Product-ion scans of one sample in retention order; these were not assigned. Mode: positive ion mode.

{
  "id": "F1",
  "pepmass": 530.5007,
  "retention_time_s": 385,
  "peaks": [[507.4976, 100], [358.7057, 41], [125.0952, 40], [361.0218, 35], [302.1045, 34], [95.0849, 33], [179.0740, 30], [329.9695, 30], [458.9466, 30], [451.4950, 29], [510.8039, 28], [454.9357, 27], [273.1023, 27], [331.2156, 27], [343.0518, 26], [519.2716, 26], [474.7990, 25], [496.3631, 25], [255.0934, 23], [183.0950, 22], [417.2133, 20], [374.3473, 20], [337.2315, 17], [304.0912, 16], [102.0676, 16], [424.8260, 15], [524.8258, 13], [489.0535, 12]]
}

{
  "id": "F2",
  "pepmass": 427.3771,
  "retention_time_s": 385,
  "peaks": [[324.3256, 100], [325.3286, 19]]
}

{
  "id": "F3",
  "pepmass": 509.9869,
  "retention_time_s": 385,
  "peaks": [[507.5027, 100], [498.4908, 70], [508.3286, 55], [367.2314, 42], [455.7299, 36], [480.1566, 33], [231.0527, 29], [150.9672, 27], [507.3521, 26], [340.0919, 25], [439.0077, 23], [318.8259, 22], [389.8031, 22], [250.9179, 21], [433.9606, 21], [280.9757, 20], [342.9344, 20], [429.2666, 20], [490.8060, 20], [498.6512, 20], [401.1728, 20], [286.0869, 19], [138.1002, 19], [166.0414, 19], [349.1999, 19], [403.8165, 18], [501.7725, 18], [494.8465, 17]]
}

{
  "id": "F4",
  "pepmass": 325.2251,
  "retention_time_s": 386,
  "peaks": [[303.0801, 100], [195.1725, 93], [137.0863, 85], [247.2368, 52], [248.8613, 43], [238.8753, 13]]
}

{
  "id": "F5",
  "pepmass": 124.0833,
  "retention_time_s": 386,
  "peaks": [[124.0864, 100], [91.0239, 19]]
}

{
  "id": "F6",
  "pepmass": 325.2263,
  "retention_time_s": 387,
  "peaks": [[197.9672, 100], [323.2474, 97], [213.0497, 87], [253.1487, 73], [289.1940, 73], [298.9172, 73], [286.2769, 64], [271.2157, 59], [180.1847, 53], [251.2025, 14]]
}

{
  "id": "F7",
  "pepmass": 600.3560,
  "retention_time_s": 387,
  "peaks": [[227.2005, 100], [228.2016, 24], [205.0995, 17], [598.3077, 15], [529.3022, 14], [270.1804, 14], [597.4216, 14], [422.2469, 13], [486.3216, 13], [99.1128, 13], [123.1234, 13], [397.2306, 13], [348.3872, 13], [441.8707, 13], [139.1151, 12], [267.0390, 12], [557.7806, 12], [373.1046, 12], [398.1671, 11], [223.9907, 11], [346.8791, 11], [462.8713, 10], [370.8328, 10], [379.2541, 9], [586.9498, 9], [295.1408, 9], [368.7598, 9], [590.5853, 9]]
}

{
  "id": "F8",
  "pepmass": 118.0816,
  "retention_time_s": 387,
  "peaks": [[118.0850, 100], [118.0322, 20]]
}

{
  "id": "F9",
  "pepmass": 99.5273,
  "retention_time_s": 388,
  "peaks": [[97.0270, 100], [79.0170, 40], [88.0191, 29]]
}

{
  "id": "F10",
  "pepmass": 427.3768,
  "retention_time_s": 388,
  "peaks": [[324.3250, 100], [325.3276, 12], [389.8538, 4]]
}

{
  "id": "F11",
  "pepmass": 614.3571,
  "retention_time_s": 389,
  "peaks": [[227.2000, 100], [260.8800, 35], [495.2379, 35], [147.1032, 34], [376.7974, 34], [304.9769, 31], [327.1886, 31], [363.3004, 31], [612.3994, 29], [351.3010, 28], [149.0894, 26], [337.3299, 26], [228.2055, 25], [441.9409, 24], [287.1149, 24], [468.3271, 24], [255.2290, 24], [389.8366, 23], [563.0890, 23], [573.3458, 23], [595.3970, 23], [183.1030, 23], [223.1334, 21], [490.9276, 21], [545.4579, 21], [579.8224, 21], [291.0922, 20], [139.0749, 20]]
}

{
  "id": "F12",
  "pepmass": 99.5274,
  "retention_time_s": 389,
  "peaks": [[97.0287, 100], [74.9370, 57], [78.9896, 51], [88.0216, 40]]
}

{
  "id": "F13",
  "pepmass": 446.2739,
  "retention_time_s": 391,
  "peaks": [[443.7834, 100], [444.3268, 62], [351.1970, 56], [115.0760, 51], [416.1464, 48], [305.0902, 48], [248.9864, 46], [346.9656, 43], [403.1826, 43], [330.3810, 42], [245.0698, 36], [133.1232, 36], [347.1798, 35], [380.8808, 35], [417.1850, 35], [325.2273, 34], [173.0681, 33], [205.1166, 33], [429.0150, 33], [267.1780, 33], [394.3879, 32], [435.2965, 32], [269.0285, 31], [302.0811, 31], [359.2014, 31], [339.1524, 28], [387.4442, 28], [346.9085, 27]]
}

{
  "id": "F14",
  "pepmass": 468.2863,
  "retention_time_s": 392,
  "peaks": [[463.8036, 100], [431.8493, 89], [103.0758, 77], [394.8726, 76], [431.0100, 76], [459.2808, 76], [303.1521, 74], [457.6588, 72], [342.8515, 72], [377.2188, 63], [161.1295, 55], [451.2283, 55], [111.0411, 54], [465.2896, 54], [466.1912, 54], [255.1061, 52], [365.8625, 47], [363.2492, 44], [353.2135, 43], [452.1215, 38], [263.0403, 37], [314.2767, 35], [413.2213, 32], [376.2362, 30], [466.3188, 28], [279.0025, 14]]
}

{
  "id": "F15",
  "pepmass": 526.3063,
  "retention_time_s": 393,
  "peaks": [[227.1995, 100], [228.2068, 29], [452.7887, 17], [523.8317, 16], [438.8850, 16], [125.0917, 15], [509.3942, 15], [240.1524, 14], [508.9741, 13], [394.0535, 13], [477.8171, 13], [133.0846, 12], [510.4124, 12], [523.3123, 12], [207.0477, 12], [524.2996, 11], [371.1628, 11], [371.2250, 11], [275.1389, 10], [468.1481, 9], [480.3804, 9], [195.1386, 9], [175.0460, 9], [103.0724, 9], [377.2130, 9], [386.1731, 9], [205.0497, 8], [492.3648, 8]]
}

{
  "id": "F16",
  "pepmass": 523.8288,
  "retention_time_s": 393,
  "peaks": [[227.1994, 100], [498.4907, 17], [330.1959, 15], [352.2055, 15], [191.1170, 14], [507.4971, 14], [229.0766, 14], [228.2021, 13], [293.2055, 13], [496.3395, 12], [498.9939, 12], [503.2255, 12], [357.1819, 12], [409.2127, 12], [245.0471, 12], [501.7183, 12], [229.2110, 11], [404.4109, 11], [489.5095, 11], [383.2471, 10], [510.3097, 10], [380.8329, 10], [484.2824, 10], [227.2824, 9], [463.3180, 9], [520.0586, 9], [365.2073, 9], [235.1784, 9]]
}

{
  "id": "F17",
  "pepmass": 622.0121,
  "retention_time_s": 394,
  "peaks": [[619.4382, 100], [620.4451, 58], [507.5750, 12], [393.9642, 10], [331.9728, 10], [371.9749, 10], [435.9806, 9], [291.9110, 9], [413.9753, 9], [493.1443, 8], [515.2726, 8], [525.7395, 8], [311.8703, 8], [415.2010, 7], [283.2545, 7], [514.2014, 7], [95.0553, 7], [305.9519, 7], [478.9835, 7], [292.9340, 6], [541.0187, 6], [208.9610, 6], [391.9923, 6], [186.9614, 6], [287.9577, 6], [506.2963, 6], [212.9105, 6], [352.9383, 6]]
}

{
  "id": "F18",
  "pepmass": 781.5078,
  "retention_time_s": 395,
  "peaks": [[781.5190, 100], [292.2260, 21], [580.1192, 21], [269.2476, 19], [423.1935, 19], [133.0837, 19], [542.8768, 18], [650.7335, 18], [712.7057, 18], [320.9422, 17], [627.8279, 17], [469.2609, 17], [121.0594, 17], [479.9677, 16], [340.1656, 16], [685.3787, 15], [714.2049, 14], [235.0668, 14], [451.0823, 14], [645.2444, 14], [164.1292, 14], [602.7679, 14], [627.9879, 13], [457.1685, 13], [745.0973, 12], [297.9903, 11], [687.8383, 11], [453.2474, 11]]
}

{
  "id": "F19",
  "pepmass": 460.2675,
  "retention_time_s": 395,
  "peaks": [[227.2017, 100], [228.2018, 10], [457.7768, 9], [183.1702, 8], [208.0544, 5], [251.0904, 5], [357.7006, 5], [441.2330, 5], [420.2414, 5], [457.2696, 5], [227.1703, 4], [429.2480, 4], [377.2155, 4], [434.2180, 4], [99.0807, 4], [333.2386, 4], [397.1681, 4], [233.0727, 4], [458.3001, 4], [147.0832, 3], [227.2798, 3], [265.0995, 3]]
}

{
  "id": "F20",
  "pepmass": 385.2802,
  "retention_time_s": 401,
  "peaks": [[383.1850, 100], [351.3552, 59], [343.8643, 54], [184.0816, 53], [317.1025, 45], [180.0790, 42], [324.3240, 36], [364.3790, 35], [318.8827, 34], [378.4646, 33], [341.7067, 32], [361.2793, 31], [329.1274, 30], [367.2391, 22], [371.8810, 13], [217.1725, 9]]
}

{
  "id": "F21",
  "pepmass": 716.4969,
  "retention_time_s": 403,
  "peaks": [[227.1988, 100], [147.0742, 21], [159.1042, 21], [215.1265, 21], [597.4007, 20], [228.2027, 18], [229.1988, 18], [134.0893, 18], [437.3327, 17], [131.0682, 16], [528.3147, 16], [437.1365, 16], [668.3034, 15], [557.2929, 15], [87.0766, 15], [89.0551, 15], [199.0904, 15], [308.9037, 15], [699.1595, 15], [271.2081, 14], [345.1895, 13], [481.2511, 13], [445.2054, 13], [596.3096, 13], [714.4783, 13], [683.0598, 13], [287.1628, 13], [703.8354, 13]]
}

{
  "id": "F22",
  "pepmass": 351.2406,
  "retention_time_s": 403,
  "peaks": [[351.2458, 100], [294.8684, 23], [232.9434, 22], [349.1577, 17], [206.7907, 9], [112.0013, 5], [171.9513, 5], [344.2740, 5], [336.1558, 4]]
}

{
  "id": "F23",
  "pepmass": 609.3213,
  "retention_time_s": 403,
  "peaks": [[227.2002, 100], [228.1994, 16], [103.0717, 10], [147.1059, 6], [607.3239, 6], [191.1251, 5], [502.1496, 5], [531.6411, 5], [488.9884, 5], [191.1063, 4], [133.0888, 4], [362.7918, 4], [315.2461, 4], [317.1723, 4], [272.2250, 4], [348.2057, 4], [481.0347, 4], [606.2535, 4], [153.0868, 4], [223.1317, 4], [578.2838, 3], [403.7992, 3], [529.3154, 3], [235.1531, 3], [307.1749, 3], [272.0988, 3]]
}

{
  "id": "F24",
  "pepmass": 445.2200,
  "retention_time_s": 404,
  "peaks": [[443.3324, 100], [221.1381, 27], [390.3475, 20], [387.7339, 16], [371.1769, 15], [410.9270, 14], [350.8593, 14], [443.3941, 13], [415.2292, 13], [259.0305, 13], [355.2163, 13], [311.2971, 12], [312.0870, 12], [308.1830, 12], [377.9791, 12], [399.3348, 12], [410.8362, 12], [311.0676, 11], [323.3093, 11], [229.0742, 11], [262.0734, 10], [343.1612, 10], [367.1820, 10], [338.3469, 9], [269.1928, 8], [179.1008, 8], [310.2719, 7], [348.2724, 7]]
}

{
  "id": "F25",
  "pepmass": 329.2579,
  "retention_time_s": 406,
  "peaks": [[237.2207, 100], [219.2083, 51], [135.1160, 39], [311.2538, 30], [238.2312, 24], [149.1307, 22], [103.0345, 20], [93.0724, 14], [256.2353, 14], [268.1507, 14], [141.1272, 13], [121.1000, 13], [255.2315, 11], [214.9135, 11], [123.1173, 11], [157.1215, 10], [153.1275, 10], [244.2027, 9], [265.0859, 9], [257.1317, 9], [150.1555, 8], [239.2284, 8], [313.2575, 8], [163.1415, 8], [273.2470, 6], [111.1144, 6], [199.1699, 5]]
}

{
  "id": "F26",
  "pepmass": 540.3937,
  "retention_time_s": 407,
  "peaks": [[227.1989, 100], [228.2054, 10], [523.3807, 3], [103.0747, 3]]
}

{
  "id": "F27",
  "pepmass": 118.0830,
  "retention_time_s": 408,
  "peaks": [[118.0848, 100], [118.1171, 29], [118.0298, 15], [118.0641, 10]]
}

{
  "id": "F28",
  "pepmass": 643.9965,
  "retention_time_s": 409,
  "peaks": [[428.0027, 100], [485.4153, 74], [203.1061, 74], [641.4098, 72], [125.0564, 69], [511.1167, 63], [455.3488, 63], [478.2462, 62], [221.1415, 61], [368.7312, 60], [598.7476, 60], [293.2050, 59], [623.3454, 59], [328.8604, 58], [415.2604, 58], [225.1606, 56], [193.1563, 55], [419.3254, 53], [237.1679, 53], [467.4102, 51], [424.8239, 50], [440.3030, 49], [135.0801, 47], [522.7849, 46], [339.1046, 45], [375.2663, 45], [615.0993, 45], [484.3489, 44]]
}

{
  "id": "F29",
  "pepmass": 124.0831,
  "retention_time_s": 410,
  "peaks": [[124.0857, 100], [88.0206, 16], [120.9685, 3]]
}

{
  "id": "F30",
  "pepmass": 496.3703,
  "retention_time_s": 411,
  "peaks": [[227.2000, 100], [228.2030, 13], [479.3544, 8], [480.2639, 4], [433.4515, 4], [480.4025, 4], [229.2030, 3], [177.1067, 3], [483.3350, 3], [344.2051, 3]]
}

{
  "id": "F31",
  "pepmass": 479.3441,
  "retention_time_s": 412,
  "peaks": [[227.2021, 100], [228.2049, 43], [394.8645, 24], [147.1036, 23], [461.3627, 22], [455.1777, 20], [250.8771, 19], [285.8861, 18], [425.3025, 18], [359.2704, 17], [269.1798, 15], [323.0591, 15], [185.9952, 14], [183.1017, 14], [231.2071, 14], [372.0486, 14], [441.3129, 14], [212.9241, 13], [457.1752, 13], [477.4090, 11], [340.8375, 11], [182.0035, 10], [269.9607, 9], [234.0207, 7], [477.2254, 5]]
}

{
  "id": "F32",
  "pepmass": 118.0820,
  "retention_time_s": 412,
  "peaks": [[118.0826, 100], [99.5316, 23], [99.0086, 18], [91.0556, 17]]
}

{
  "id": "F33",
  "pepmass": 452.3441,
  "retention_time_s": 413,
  "peaks": [[227.1995, 100], [228.2033, 21], [435.3308, 5]]
}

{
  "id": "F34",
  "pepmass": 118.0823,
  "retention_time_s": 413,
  "peaks": [[118.0844, 100], [82.0101, 15]]
}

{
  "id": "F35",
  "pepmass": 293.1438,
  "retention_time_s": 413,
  "peaks": [[143.0443, 100], [263.1005, 22], [256.8763, 22], [144.0470, 21], [158.9397, 21], [255.0337, 20], [264.1073, 20], [239.0894, 19], [235.1234, 13], [161.1030, 10], [263.1462, 9], [270.9293, 5]]
}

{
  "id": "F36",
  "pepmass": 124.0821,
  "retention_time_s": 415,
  "peaks": [[104.9987, 100]]
}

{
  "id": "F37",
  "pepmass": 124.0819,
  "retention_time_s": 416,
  "peaks": [[124.0840, 100], [106.9431, 23]]
}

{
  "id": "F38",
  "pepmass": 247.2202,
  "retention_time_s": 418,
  "peaks": [[229.2191, 100], [124.0830, 28], [221.1449, 21], [230.2116, 19], [140.1192, 17], [205.1806, 14], [229.1412, 14], [107.0996, 13], [117.0903, 13], [244.0622, 12], [110.0698, 11], [221.8688, 8], [229.1073, 8], [230.8612, 6], [222.0918, 6]]
}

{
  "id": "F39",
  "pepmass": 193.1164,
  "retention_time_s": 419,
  "peaks": [[134.0104, 100], [174.9790, 100], [123.1145, 79], [135.0399, 66], [165.0597, 61], [186.0387, 31], [184.1136, 12]]
}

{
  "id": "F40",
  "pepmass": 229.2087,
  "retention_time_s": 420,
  "peaks": [[103.0733, 100], [125.1006, 61], [174.9006, 59], [79.0517, 57], [117.0898, 55], [209.9524, 52], [131.9979, 52], [171.1370, 52], [159.1353, 48], [204.1108, 45], [210.8556, 45], [226.8806, 39], [191.1799, 38], [193.1589, 13], [161.1602, 12], [220.7746, 12], [99.9827, 11]]
}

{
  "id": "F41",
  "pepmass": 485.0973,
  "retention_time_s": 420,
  "peaks": [[465.2284, 100], [271.1907, 77], [483.3370, 76], [465.3700, 73], [343.3211, 62], [359.2426, 62], [211.1360, 58], [311.9322, 57], [408.8311, 55], [323.1659, 53], [368.8860, 52], [326.2733, 50], [407.2249, 50], [289.1974, 47], [149.1031, 46], [482.3044, 45], [311.2514, 43], [373.1801, 43], [191.1070, 41], [228.9679, 41], [464.4362, 40], [278.0753, 38], [341.2379, 37], [480.2793, 37], [468.0835, 36], [365.1245, 35], [307.2405, 35], [225.1934, 33]]
}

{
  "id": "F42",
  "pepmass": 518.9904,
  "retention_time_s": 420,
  "peaks": [[507.4933, 100], [498.9900, 42], [318.9362, 39], [350.8292, 35], [162.0071, 35], [331.2109, 34], [517.3427, 32], [510.9670, 31], [233.1364, 28], [347.2149, 28], [516.5016, 28], [498.4876, 27], [508.0091, 27], [498.3336, 26], [249.0021, 24], [288.0050, 22], [485.7641, 22], [465.2176, 21], [401.2303, 20], [483.2311, 20], [200.9207, 19], [228.0535, 19], [331.0505, 19], [386.2839, 17], [454.9469, 17], [517.3714, 17], [317.2313, 13], [480.4804, 11]]
}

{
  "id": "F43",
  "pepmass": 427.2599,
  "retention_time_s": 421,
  "peaks": [[347.3156, 100], [348.3116, 33], [325.1999, 32], [101.0586, 30], [385.1935, 29], [423.3149, 25], [111.1147, 23], [425.2738, 22], [364.8306, 20], [348.3890, 19], [151.0957, 18], [362.2884, 18], [309.2706, 18], [208.9415, 17], [324.3254, 17], [398.1594, 17], [399.0437, 9], [351.4014, 7], [361.0926, 7], [360.9238, 6], [82.9344, 5], [348.1668, 5], [152.1134, 4], [348.6595, 3], [349.9058, 3]]
}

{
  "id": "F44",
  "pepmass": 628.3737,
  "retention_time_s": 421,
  "peaks": [[255.2295, 100], [256.2379, 47], [625.8868, 39], [625.9270, 38], [103.0745, 31], [251.0959, 22], [592.9156, 21], [395.1604, 20], [626.4156, 20], [171.1372, 19], [221.1454, 19], [536.3250, 17], [377.2040, 16], [609.4193, 16], [264.1714, 15], [310.9164, 14], [571.8126, 14], [373.1427, 14], [538.7944, 14], [131.0859, 13], [283.2599, 13], [224.1476, 13], [221.1168, 13], [304.8933, 12], [312.2988, 12], [603.4125, 12], [225.1463, 12], [572.1923, 12]]
}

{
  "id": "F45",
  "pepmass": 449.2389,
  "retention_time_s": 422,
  "peaks": [[369.3024, 100], [319.9815, 22], [400.2423, 14], [411.8965, 14], [312.8915, 14], [305.1779, 14], [136.0716, 13], [394.1427, 13], [147.1207, 12], [355.2213, 11], [214.1332, 11], [371.2910, 10], [446.3772, 10], [446.9819, 10], [118.0040, 10], [447.2939, 9], [300.9707, 9], [349.2280, 9], [411.0251, 9], [431.3351, 9], [404.9790, 8], [355.1854, 7], [370.3077, 7]]
}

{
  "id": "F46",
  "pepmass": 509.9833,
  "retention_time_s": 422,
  "peaks": [[507.4947, 100], [385.2635, 34], [375.8899, 32], [254.1903, 30], [339.2432, 30], [484.9587, 29], [498.4955, 29], [365.2544, 26], [507.3285, 24], [507.3584, 22], [379.2805, 22], [245.0331, 21], [418.8435, 19], [454.9331, 19], [283.0886, 17], [283.2601, 17], [492.3345, 17], [323.2036, 15], [369.3033, 13], [336.2869, 12], [294.9031, 9], [507.9001, 7], [312.9002, 5], [362.6701, 5]]
}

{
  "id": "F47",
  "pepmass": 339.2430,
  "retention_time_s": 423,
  "peaks": [[339.2479, 100], [337.1070, 12], [164.9937, 8], [268.9197, 8], [308.9154, 7], [237.0279, 6], [249.0688, 5], [267.1196, 5], [157.0994, 4], [304.2122, 2], [122.8329, 2]]
}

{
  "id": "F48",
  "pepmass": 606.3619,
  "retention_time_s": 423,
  "peaks": [[255.2314, 100], [256.2347, 42], [210.1136, 26], [270.1168, 26], [603.4426, 26], [337.8208, 25], [255.2980, 24], [447.8183, 24], [187.1482, 23], [279.0982, 22], [566.8120, 22], [468.3109, 19], [427.2733, 19], [525.2728, 18], [99.0450, 18], [177.1090, 17], [266.1616, 17], [492.8814, 17], [583.3143, 17], [352.2466, 17], [377.2143, 17], [487.2734, 16], [158.0467, 15], [333.1925, 15], [338.2000, 15], [311.2820, 15], [391.3507, 14], [475.7820, 14]]
}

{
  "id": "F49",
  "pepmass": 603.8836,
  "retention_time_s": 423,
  "peaks": [[255.2293, 100], [101.0942, 14], [471.3248, 14], [256.2366, 14], [90.0648, 13], [290.8908, 13], [133.0773, 13], [271.0706, 12], [166.0845, 12], [211.2052, 11], [509.2436, 11], [601.4766, 11], [221.1329, 11], [85.1003, 10], [601.4146, 10], [255.2749, 10], [426.8359, 10], [83.0463, 10], [545.1547, 10], [289.2522, 10], [171.1002, 9], [219.0077, 9], [533.2402, 9], [216.1254, 9], [451.2452, 9], [399.2473, 9], [397.2259, 8], [549.1614, 8]]
}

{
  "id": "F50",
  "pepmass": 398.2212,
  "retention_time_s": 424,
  "peaks": [[149.0214, 100], [240.1016, 22], [296.1292, 14], [268.0980, 13], [252.0675, 10], [267.0900, 8], [150.0251, 6], [239.0871, 5], [167.0327, 5], [233.1092, 5], [266.0789, 5], [240.1275, 4], [381.3197, 4], [184.0569, 4], [314.1400, 4], [315.1413, 4], [241.0988, 4], [234.1201, 4], [266.2172, 3], [166.1227, 3], [369.1847, 3], [85.1014, 3], [268.1263, 3], [369.0757, 3], [250.0859, 3], [369.2163, 3]]
}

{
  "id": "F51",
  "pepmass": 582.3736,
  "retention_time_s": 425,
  "peaks": [[255.2321, 100], [256.2321, 72], [579.9257, 58], [582.3812, 51], [203.0957, 45], [101.0593, 45], [311.3033, 44], [325.1034, 36], [515.2679, 36], [393.3068, 35], [366.0159, 34], [149.1054, 32], [545.7783, 32], [567.2639, 30], [523.3267, 29], [308.1883, 29], [228.2000, 29], [257.0208, 29], [276.9149, 29], [284.2635, 28], [424.7834, 27], [435.3365, 27], [481.3471, 27], [518.3213, 27], [285.0107, 27], [488.2927, 27], [281.2634, 26], [249.0726, 25]]
}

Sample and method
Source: Homo sapiens
MS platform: maXis
Study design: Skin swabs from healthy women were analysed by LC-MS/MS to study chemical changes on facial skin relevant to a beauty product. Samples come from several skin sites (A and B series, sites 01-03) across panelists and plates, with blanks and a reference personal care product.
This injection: method: C18 reverse phase, ESI positive, maXis; material: facial skin swab; extract: ethanol-water 1:1; clinical group: healthy
Study: Shiseido skin samples
Keywords: skin, beauty products
MassIVE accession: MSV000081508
